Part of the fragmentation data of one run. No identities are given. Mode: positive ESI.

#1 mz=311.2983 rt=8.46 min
(86.1059,43)|(121.1024,55)|(135.1136,63)|(139.1419,67)|(159.1132,32)|(165.1642,47)|(193.1898,63)|(197.1101,39)|(198.2298,47)|(253.1963,53)|(265.1685,37)|(270.2786,71)|(270.3138,57)|(292.2962,35)|(295.2347,63)|(309.1310,45)|(309.2224,43)|(309.2800,43)|(311.2939,999)

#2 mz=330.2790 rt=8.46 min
(95.0830,52)|(123.1201,43)|(205.0847,31)|(207.1263,24)|(209.2203,34)|(227.2000,30)|(230.1374,38)|(231.1675,61)|(258.1876,30)|(261.2268,38)|(278.2122,27)|(282.2847,28)|(283.1574,48)|(298.2079,35)|(308.9003,30)|(314.2496,141)|(315.2548,70)|(316.2615,57)|(330.2808,999)

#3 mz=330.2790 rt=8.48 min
(89.0636,62)|(118.0855,52)|(149.1299,42)|(163.1084,60)|(174.9946,67)|(191.1216,54)|(209.1923,65)|(220.1518,47)|(273.2546,70)|(314.2506,109)|(328.3074,78)|(330.2802,999)

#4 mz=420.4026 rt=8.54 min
(85.1023,67)|(87.0449,158)|(89.0590,296)|(115.0723,62)|(132.0583,47)|(133.0877,106)|(136.0730,79)|(151.0959,429)|(152.0981,96)|(155.1784,69)|(160.0845,81)|(163.1106,163)|(169.1094,57)|(170.1104,67)|(171.1406,67)|(203.1768,47)|(215.1773,52)|(225.1635,64)|(227.2085,91)|(239.1496,59)|(255.2363,59)|(288.2793,81)|(311.2850,205)|(312.2618,67)|(312.3024,141)|(341.3503,57)|(349.3123,44)|(350.3414,57)|(351.2846,67)|(402.0103,81)|(403.2613,57)|(403.3751,999)|(404.3741,104)|(418.3109,145)|(418.3668,185)|(420.3975,79)

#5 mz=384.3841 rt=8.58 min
(77.0042,25)|(83.0825,50)|(85.1024,55)|(87.0412,63)|(97.1102,45)|(123.1157,59)|(127.1436,19)|(135.0687,22)|(142.1680,37)|(149.1326,51)|(152.1145,35)|(153.1280,27)|(163.0535,28)|(167.1780,37)|(185.1341,29)|(189.1213,18)|(228.1719,28)|(241.1757,38)|(268.2648,19)|(284.1923,39)|(285.2554,22)|(311.3187,25)|(322.3171,21)|(323.3255,20)|(324.3290,21)|(338.2988,21)|(338.3432,41)|(339.3307,48)|(342.3676,25)|(355.3195,20)|(366.3348,22)|(367.3389,25)|(367.3611,41)|(382.3250,32)|(382.3501,30)|(384.3862,999)

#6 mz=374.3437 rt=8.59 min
(81.0288,39)|(81.0666,35)|(93.0648,30)|(112.0751,44)|(123.1185,36)|(133.0849,26)|(138.1319,49)|(148.0859,32)|(164.1039,30)|(179.1360,27)|(181.1070,39)|(205.1223,39)|(217.1042,27)|(237.1607,29)|(264.1733,77)|(270.9756,44)|(283.2695,35)|(287.1662,38)|(293.2354,50)|(311.2956,140)|(312.2979,50)|(318.2628,42)|(326.3402,36)|(357.0623,41)|(372.3321,89)|(374.3431,999)

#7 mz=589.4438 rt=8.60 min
(85.1004,284)|(87.0461,234)|(97.1002,293)|(101.0937,224)|(115.1110,541)|(116.1153,197)|(117.0905,825)|(118.0937,261)|(135.1114,348)|(143.1118,289)|(154.1703,183)|(171.1430,192)|(173.1528,930)|(174.1545,247)|(175.1341,861)|(199.1701,261)|(227.2003,999)|(228.2090,192)|(233.1743,765)|(283.2598,215)|(308.2209,211)|(310.3031,261)|(311.2821,220)|(334.2371,188)|(346.3602,197)|(347.3316,220)|(352.2472,224)|(466.4004,229)|(511.2582,220)|(558.0125,563)|(586.0342,224)|(586.0783,293)|(586.4159,444)|(586.9097,197)|(587.3909,261)|(587.5522,197)

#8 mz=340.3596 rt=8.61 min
(81.0697,11)|(83.0819,9)|(85.0656,10)|(85.1005,8)|(88.0772,34)|(89.0802,11)|(96.0900,11)|(97.1033,29)|(103.0401,8)|(111.1101,11)|(126.1358,11)|(128.1050,11)|(141.0757,10)|(156.1390,11)|(165.1607,8)|(181.1622,8)|(205.1900,13)|(226.2142,8)|(239.1621,8)|(243.2085,12)|(244.2066,12)|(265.2223,9)|(268.2698,13)|(279.2714,9)|(280.3109,9)|(284.2994,7)|(285.3016,6)|(304.3105,21)|(321.2730,9)|(321.3127,9)|(337.3453,9)|(338.2747,7)|(338.3414,120)|(340.3579,999)

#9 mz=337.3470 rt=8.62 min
(81.0685,114)|(83.0719,24)|(83.0862,85)|(84.0798,34)|(85.0992,84)|(95.0864,110)|(97.1014,73)|(105.0706,30)|(109.0995,28)|(123.1196,49)|(128.1026,28)|(137.1346,88)|(155.1411,22)|(163.1499,72)|(171.1411,39)|(181.1575,31)|(198.1845,18)|(199.1626,27)|(208.9075,18)|(223.0142,32)|(240.2309,21)|(249.2508,46)|(254.2858,28)|(267.2406,21)|(267.2675,87)|(284.2966,43)|(298.3190,24)|(303.2975,18)|(319.3393,58)|(321.3102,46)|(322.3194,34)|(337.3475,999)

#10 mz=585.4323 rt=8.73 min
(81.0669,37)|(95.0871,36)|(109.1051,48)|(115.1112,67)|(117.0931,81)|(124.0829,42)|(131.0773,31)|(152.1491,55)|(154.1615,37)|(157.1571,33)|(161.1366,29)|(200.1746,34)|(207.8910,34)|(221.2278,34)|(224.9799,36)|(228.9102,43)|(246.9165,34)|(264.2614,39)|(278.2174,36)|(296.2617,31)|(309.2780,33)|(329.3248,40)|(345.3486,93)|(372.2313,30)|(406.3616,30)|(416.9804,30)|(465.3910,96)|(525.4207,61)|(545.0293,31)|(549.5375,31)|(558.0126,194)|(582.2110,31)|(582.4587,41)|(582.8909,43)|(583.4115,378)|(585.4329,999)

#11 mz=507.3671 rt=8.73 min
(83.0858,179)|(99.0793,241)|(108.0885,143)|(137.1354,128)|(147.1221,154)|(163.1184,149)|(181.0062,128)|(200.2070,123)|(201.1670,169)|(205.1244,143)|(207.1738,97)|(214.2152,133)|(227.2027,251)|(253.0332,179)|(254.2752,195)|(256.2643,763)|(257.2238,154)|(257.2677,113)|(284.2961,302)|(285.2967,143)|(298.3108,113)|(311.2964,364)|(312.3285,154)|(313.3215,97)|(327.2020,118)|(337.2758,154)|(382.4131,97)|(441.2747,118)|(442.3119,118)|(493.3636,113)|(504.2820,200)|(504.3800,133)|(505.2914,149)|(505.3391,287)|(505.7034,118)|(507.3691,999)

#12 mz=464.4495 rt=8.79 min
(111.1150,260)|(118.0907,376)|(133.0873,298)|(155.0947,376)|(175.0793,311)|(207.2114,350)|(221.2260,337)|(223.0609,260)|(227.1970,376)|(231.0483,272)|(236.2372,363)|(239.1413,519)|(250.2453,337)|(252.2712,389)|(255.2242,441)|(264.2683,999)|(265.2708,584)|(267.1469,753)|(282.2664,441)|(283.1796,571)|(283.2598,260)|(295.0960,623)|(297.0904,337)|(299.0053,363)|(311.2965,558)|(312.2863,272)|(313.2977,493)|(319.1436,337)|(339.2674,376)|(341.2888,765)|(367.3009,298)|(425.3860,714)|(427.3678,363)|(461.4185,610)|(462.4229,337)|(464.4501,779)

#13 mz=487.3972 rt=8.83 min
(95.0857,36)|(99.0783,44)|(109.1025,57)|(117.0893,50)|(134.0597,67)|(135.1183,46)|(149.0588,87)|(159.0841,38)|(169.0975,57)|(171.1333,32)|(191.1818,46)|(199.1681,999)|(200.1751,151)|(227.2005,960)|(228.2007,81)|(241.2165,46)|(255.1705,42)|(255.2392,240)|(259.3082,34)|(301.2905,34)|(311.2904,103)|(313.2782,161)|(347.1383,36)|(477.1764,34)|(484.4164,69)|(485.3532,79)|(485.4221,36)

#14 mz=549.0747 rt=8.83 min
(98.9862,63)|(101.0985,63)|(108.0857,169)|(115.0736,77)|(117.0621,42)|(117.0904,999)|(118.0943,122)|(133.0831,41)|(135.1175,92)|(146.1117,84)|(157.1196,55)|(166.1242,42)|(171.1405,44)|(175.1313,722)|(177.1553,44)|(195.1573,72)|(199.1699,206)|(201.1641,41)|(204.1624,117)|(227.2005,97)|(228.2152,78)|(233.1789,285)|(251.1879,63)|(256.2660,53)|(262.1942,44)|(283.2909,53)|(287.2395,48)|(291.2189,103)|(294.2051,50)|(304.7596,59)|(311.2771,69)|(350.2628,50)|(516.4802,50)|(529.4392,50)|(546.3354,52)|(546.5104,47)

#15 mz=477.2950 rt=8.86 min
(80.9744,24)|(87.0416,35)|(89.0587,19)|(97.0618,24)|(98.9839,999)|(100.9857,40)|(116.9959,66)|(121.1040,22)|(151.1573,26)|(153.0673,22)|(161.0542,20)|(169.1921,15)|(179.1421,18)|(180.9909,26)|(192.0755,20)|(205.1034,23)|(263.2391,42)|(267.1701,162)|(267.8923,26)|(268.1725,42)|(271.0545,21)|(283.2623,24)|(309.1126,49)|(341.3136,22)|(346.7703,23)|(421.2227,14)|(421.2528,29)|(428.8001,27)|(435.3607,123)|(436.2513,13)|(436.3656,36)|(441.3405,20)|(474.3733,32)|(475.3237,40)|(475.4011,18)|(475.4330,13)

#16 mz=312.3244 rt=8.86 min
(77.0062,100)|(83.0915,76)|(97.0998,73)|(137.0002,39)|(142.0765,76)|(171.0891,42)|(213.1248,61)|(270.2827,47)|(271.2779,66)|(296.3310,49)|(310.3145,103)|(312.3279,999)

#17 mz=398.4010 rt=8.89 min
(77.0047,82)|(81.0680,107)|(97.0992,56)|(107.0876,61)|(117.0665,44)|(138.9624,70)|(145.0994,90)|(151.1503,49)|(173.1341,73)|(199.1237,65)|(203.1472,46)|(209.2260,49)|(217.1560,41)|(253.1939,61)|(269.9475,49)|(280.8901,107)|(299.2449,46)|(343.2703,41)|(378.3180,51)|(380.3841,39)|(381.3746,44)|(396.3261,53)|(398.3961,999)

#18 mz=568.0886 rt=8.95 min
(99.0827,89)|(101.0981,131)|(105.0687,61)|(117.0919,714)|(118.0978,253)|(126.0959,70)|(135.0975,84)|(146.1118,255)|(153.8703,61)|(175.1321,999)|(176.1394,61)|(204.1234,98)|(204.1506,75)|(229.1956,65)|(233.1756,316)|(281.2928,197)|(282.2802,788)|(283.2749,175)|(284.2629,101)|(291.2195,215)|(299.3052,122)|(309.3224,80)|(310.3121,603)|(311.3146,101)|(327.3390,72)|(328.3410,138)|(331.3477,89)|(349.2623,105)|(390.2511,63)|(407.2925,80)|(436.6894,84)|(536.4495,75)|(565.4036,65)|(565.5642,585)|(565.8220,63)|(566.5683,344)

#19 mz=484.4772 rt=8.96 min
(79.0511,81)|(87.0417,92)|(88.0761,66)|(110.1038,101)|(111.1162,66)|(115.0443,69)|(136.0713,92)|(200.1969,124)|(201.2029,78)|(210.8210,69)|(222.2183,98)|(224.1949,72)|(229.2301,90)|(238.2502,72)|(254.2855,141)|(256.2655,217)|(257.1931,58)|(257.2578,69)|(266.2824,219)|(274.2659,78)|(283.2535,78)|(284.2959,517)|(288.0667,64)|(296.1844,66)|(302.3004,162)|(303.3101,61)|(304.8736,95)|(335.2858,64)|(425.0022,95)|(466.4176,78)|(466.4637,999)|(467.4671,465)|(468.4849,104)|(482.2655,124)|(482.4674,90)|(484.4744,782)

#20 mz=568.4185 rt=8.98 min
(108.0849,49)|(115.0708,41)|(117.0909,559)|(118.0900,70)|(133.0856,44)|(146.1108,106)|(157.1022,42)|(166.1181,50)|(175.1349,476)|(203.1817,45)|(204.2092,41)|(216.0045,40)|(233.1740,209)|(234.1704,52)|(235.0372,73)|(239.1566,51)|(262.2018,59)|(262.2541,76)|(281.2978,122)|(282.2808,537)|(283.2772,149)|(284.2925,49)|(285.2977,41)|(291.2179,67)|(299.3092,123)|(309.3271,179)|(310.3094,999)|(311.3096,138)|(327.3398,204)|(407.2964,47)|(511.4080,45)|(552.4963,44)|(565.5658,589)|(566.4633,74)|(566.5728,342)|(568.4183,196)

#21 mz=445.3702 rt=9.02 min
(83.0861,152)|(84.0848,173)|(87.0475,215)|(111.1178,298)|(112.1161,136)|(115.0530,146)|(115.0725,131)|(123.0806,204)|(137.0595,199)|(139.0754,413)|(140.0752,131)|(145.0814,167)|(149.0992,178)|(149.1293,209)|(151.1509,136)|(175.1319,178)|(179.1084,194)|(189.1279,146)|(193.0822,173)|(205.1931,146)|(219.1709,141)|(265.1742,141)|(277.1752,136)|(289.2840,330)|(293.2174,167)|(307.2741,136)|(307.3043,167)|(319.2381,157)|(320.2668,173)|(363.2920,209)|(399.2360,136)|(417.3685,194)|(425.3841,162)|(427.3634,141)|(443.3320,403)|(445.3649,999)

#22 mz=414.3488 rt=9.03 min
(85.1011,25)|(105.0684,23)|(111.1151,22)|(119.0846,51)|(122.0707,17)|(123.0784,35)|(135.0815,18)|(137.0612,17)|(147.0245,17)|(150.0670,91)|(151.0754,639)|(152.0783,88)|(159.1160,24)|(161.1356,17)|(163.1173,36)|(164.0754,20)|(165.0954,36)|(175.0733,43)|(176.1472,20)|(177.1009,23)|(187.1141,19)|(187.1359,19)|(189.0931,22)|(190.0988,30)|(191.1076,135)|(192.1076,44)|(201.1239,29)|(203.1796,20)|(205.1241,67)|(213.1846,23)|(233.2222,17)|(321.2645,17)|(411.2957,18)|(412.3443,32)|(412.3759,70)|(414.3482,999)

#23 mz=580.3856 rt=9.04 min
(81.0306,69)|(87.0424,95)|(117.0920,66)|(118.0953,66)|(145.1077,53)|(174.1231,58)|(177.1120,51)|(179.1402,59)|(186.1248,72)|(227.1933,113)|(228.2030,67)|(255.2353,182)|(263.2387,58)|(273.1861,67)|(277.2172,211)|(278.2169,101)|(281.2510,57)|(283.2645,47)|(295.2224,146)|(310.3090,90)|(311.3044,65)|(324.2907,58)|(341.3302,82)|(380.2547,51)|(380.3262,58)|(389.2550,74)|(532.4250,61)|(577.9224,67)|(578.3568,54)|(578.4058,74)|(580.3922,999)

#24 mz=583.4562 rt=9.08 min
(81.0311,73)|(87.0572,52)|(97.0270,72)|(109.0990,56)|(113.0578,52)|(113.0958,58)|(125.1297,51)|(157.1049,80)|(157.1273,51)|(179.1850,75)|(185.1182,65)|(186.1273,61)|(199.1493,65)|(219.2109,103)|(283.2617,159)|(311.9513,54)|(313.2769,63)|(323.1240,73)|(351.2219,70)|(384.0822,52)|(401.4198,68)|(475.9851,66)|(548.5324,52)|(553.3666,56)|(558.0024,133)|(566.5934,79)|(580.3538,119)|(580.3904,168)|(580.5409,79)|(580.5827,58)|(580.8948,164)|(581.2793,52)|(581.3910,91)|(581.4808,70)|(581.5306,154)|(583.4565,999)

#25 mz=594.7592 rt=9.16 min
(87.0421,132)|(108.0903,69)|(115.0803,81)|(117.0928,999)|(142.0671,73)|(145.0220,59)|(146.1178,63)|(170.1154,65)|(173.1505,69)|(174.9840,67)|(175.1297,333)|(186.1231,97)|(195.1378,61)|(215.1486,272)|(221.1512,65)|(233.1777,313)|(235.1815,81)|(239.0996,61)|(244.1649,217)|(255.1551,112)|(259.8577,59)|(262.1915,65)|(273.1856,93)|(291.2101,128)|(302.7089,83)|(310.3126,467)|(311.3110,120)|(331.2246,61)|(356.0765,81)|(389.2614,81)|(429.3718,63)|(459.3400,65)|(487.3488,71)|(523.4907,71)|(533.4513,118)|(546.3588,67)

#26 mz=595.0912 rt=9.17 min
(81.0290,248)|(87.0415,222)|(99.0754,159)|(115.0770,153)|(117.0907,999)|(137.0842,95)|(146.1142,270)|(175.1316,653)|(176.1355,82)|(185.9473,85)|(186.1250,478)|(195.1547,106)|(202.8095,103)|(204.1553,169)|(206.1404,92)|(215.1443,431)|(233.1745,576)|(244.1708,122)|(262.1919,164)|(269.7829,95)|(273.1776,188)|(279.2284,211)|(281.2092,85)|(291.2191,211)|(293.7025,98)|(300.2488,87)|(302.2141,90)|(310.3125,436)|(311.2880,108)|(328.3449,87)|(349.2603,137)|(371.2303,108)|(447.8234,100)|(475.1133,95)|(593.4542,87)|(593.5903,383)

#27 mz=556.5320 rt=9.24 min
(81.0691,138)|(87.0461,138)|(121.0924,138)|(123.1157,363)|(124.0884,156)|(131.0827,143)|(135.1187,190)|(171.1387,571)|(179.1855,190)|(182.2039,125)|(203.1869,138)|(209.1352,117)|(227.1987,242)|(228.2053,112)|(240.2734,169)|(252.2600,342)|(262.2548,432)|(264.2708,566)|(265.1656,108)|(267.2342,108)|(270.2793,277)|(271.2848,108)|(280.2636,138)|(282.2785,173)|(283.2633,355)|(288.2969,208)|(520.4982,134)|(521.5129,285)|(536.5048,238)|(537.5060,303)|(537.5482,151)|(538.5186,614)|(539.5255,350)|(552.9405,125)|(554.4335,216)|(556.5354,999)

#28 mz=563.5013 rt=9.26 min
(81.0652,36)|(87.0488,41)|(95.0867,45)|(109.0977,35)|(126.1339,57)|(137.1306,68)|(139.1503,43)|(151.1471,41)|(153.1695,37)|(179.1510,43)|(231.1554,38)|(245.2226,63)|(263.2411,145)|(279.1729,34)|(279.2362,81)|(281.2472,69)|(281.2993,194)|(282.2798,927)|(283.2802,48)|(299.3030,118)|(300.3085,70)|(309.3215,133)|(310.3116,999)|(311.3125,112)|(327.2972,59)|(327.3356,335)|(515.3241,49)|(545.4711,44)|(546.4869,45)|(548.3540,37)|(560.3834,79)|(561.3287,446)|(561.4061,110)|(561.4854,55)|(561.9163,36)|(563.5085,51)

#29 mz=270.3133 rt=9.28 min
(83.0825,939)|(91.0532,666)|(99.0069,847)|(109.1071,696)|(166.9165,999)

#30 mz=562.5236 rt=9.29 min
(97.1020,135)|(109.1034,73)|(111.1162,164)|(125.1342,135)|(134.1057,73)|(135.1170,117)|(149.1330,171)|(161.1340,127)|(193.1017,78)|(203.1838,73)|(207.1687,99)|(246.2231,78)|(256.2271,75)|(263.2334,171)|(264.2509,93)|(265.2561,145)|(266.2889,112)|(281.2507,161)|(281.3000,288)|(282.2807,810)|(283.2827,234)|(299.3058,83)|(309.3310,228)|(310.3133,999)|(311.3152,138)|(327.3392,283)|(450.8517,86)|(493.2179,75)|(503.4114,91)|(515.3177,91)|(542.5060,112)|(543.4789,135)|(544.5007,99)|(545.5074,161)|(559.3926,374)|(560.3900,228)

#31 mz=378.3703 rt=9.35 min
(81.0747,62)|(89.0605,97)|(275.2771,56)|(281.2745,53)|(300.1847,71)|(350.2749,74)|(361.3135,97)|(378.3746,999)

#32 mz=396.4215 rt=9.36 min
(83.0880,54)|(97.0672,21)|(142.1209,34)|(153.0014,21)|(158.9666,37)|(184.1107,24)|(200.2019,121)|(228.2327,64)|(256.2622,18)|(257.2616,24)|(379.3197,26)|(394.3533,33)|(394.4086,25)|(394.9082,31)|(396.4231,999)

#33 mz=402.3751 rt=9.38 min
(87.0259,58)|(89.0581,42)|(93.0705,40)|(95.0847,74)|(97.1003,42)|(109.1010,68)|(127.1480,36)|(135.1164,36)|(148.1002,38)|(180.1397,50)|(187.1522,32)|(195.1298,42)|(201.1626,100)|(257.2220,38)|(259.1158,34)|(262.2558,54)|(273.2591,32)|(283.2202,48)|(288.2759,36)|(329.2971,34)|(360.2755,36)|(370.3622,46)|(400.2350,96)|(400.3230,66)|(400.3573,64)|(402.3759,999)

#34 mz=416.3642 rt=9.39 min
(76.0389,76)|(85.0648,30)|(85.1034,35)|(89.0614,42)|(95.0829,51)|(111.1185,26)|(121.1622,46)|(123.0837,32)|(138.0644,39)|(147.0814,28)|(149.0926,48)|(149.1308,42)|(150.0690,266)|(151.0759,999)|(152.0805,208)|(157.1033,28)|(159.0782,42)|(159.1099,30)|(162.1429,46)|(163.1148,55)|(172.0919,30)|(177.0899,91)|(178.0919,30)|(189.1347,32)|(190.1117,71)|(191.1053,371)|(192.0912,37)|(205.1255,89)|(205.1561,86)|(206.1233,53)|(206.1728,30)|(342.2950,33)|(372.2848,33)|(414.2837,30)|(414.3822,147)|(416.3643,923)

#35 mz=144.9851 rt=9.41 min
(104.0463,11)|(104.9556,11)|(121.9663,999)|(122.9722,30)|(123.9640,30)|(131.9615,264)|(133.9621,12)|(144.9822,398)

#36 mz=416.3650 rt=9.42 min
(83.0850,11)|(85.1011,15)|(93.0705,6)|(97.8856,6)|(119.0855,20)|(121.0659,10)|(123.0794,26)|(124.0836,8)|(135.0775,20)|(137.0841,6)|(138.0683,8)|(149.0597,9)|(149.0940,17)|(150.0666,85)|(150.9566,6)|(151.0755,570)|(151.1954,6)|(152.0817,57)|(158.0739,8)|(163.0751,21)|(163.1111,7)|(164.0853,16)|(165.0880,14)|(173.0918,13)|(174.1051,9)|(176.0818,11)|(177.0904,70)|(191.1083,94)|(192.1237,12)|(201.1263,8)|(205.1223,61)|(206.1228,7)|(319.2716,7)|(373.3153,7)|(387.3141,9)|(416.3653,999)

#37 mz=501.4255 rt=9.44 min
(87.0432,383)|(111.1153,329)|(137.0980,329)|(219.1806,493)|(261.1694,233)|(311.2922,493)|(319.1963,356)|(340.2995,356)|(359.1374,329)|(399.2398,301)|(431.3513,233)|(445.3670,329)|(457.3448,999)|(458.3514,287)|(472.3209,246)|(498.4012,287)|(498.4315,301)|(499.3128,370)|(499.3575,561)|(501.4183,424)

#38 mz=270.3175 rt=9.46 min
(83.0866,32)|(97.0855,34)|(158.1070,41)|(184.0893,32)|(230.1389,28)|(270.3155,999)

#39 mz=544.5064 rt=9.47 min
(79.0557,98)|(81.0708,133)|(109.8554,89)|(121.1017,95)|(145.9893,60)|(151.0741,149)|(177.1639,51)|(179.0658,73)|(199.1317,82)|(202.1667,86)|(232.2077,101)|(250.1728,92)|(252.2631,136)|(264.2690,999)|(265.2754,333)|(270.2800,63)|(282.2781,197)|(293.1430,63)|(313.2770,63)|(316.8475,60)|(364.1245,82)|(427.2502,70)|(456.2466,120)|(467.3785,70)|(479.3406,57)|(525.5101,70)|(527.5087,95)|(528.4613,73)|(542.5065,127)|(544.5042,577)

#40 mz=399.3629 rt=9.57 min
(81.0702,95)|(83.0504,104)|(89.0607,85)|(97.0647,142)|(101.0606,63)|(109.0631,70)|(123.0810,155)|(131.0862,98)|(161.1369,73)|(186.1349,98)|(187.1106,101)|(189.1536,60)|(241.2038,66)|(329.2846,101)|(343.3043,120)|(353.2296,54)|(355.1911,95)|(379.3090,57)|(397.2322,54)|(397.3582,66)|(397.8188,51)|(399.3661,999)

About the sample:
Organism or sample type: Homo sapiens
Acquired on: maXis impact HD
Extract: 90% ethanol-water
Method: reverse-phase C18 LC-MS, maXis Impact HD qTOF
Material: stool (fecal swab)
Data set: American Gut Phase 1 - Metabolomics
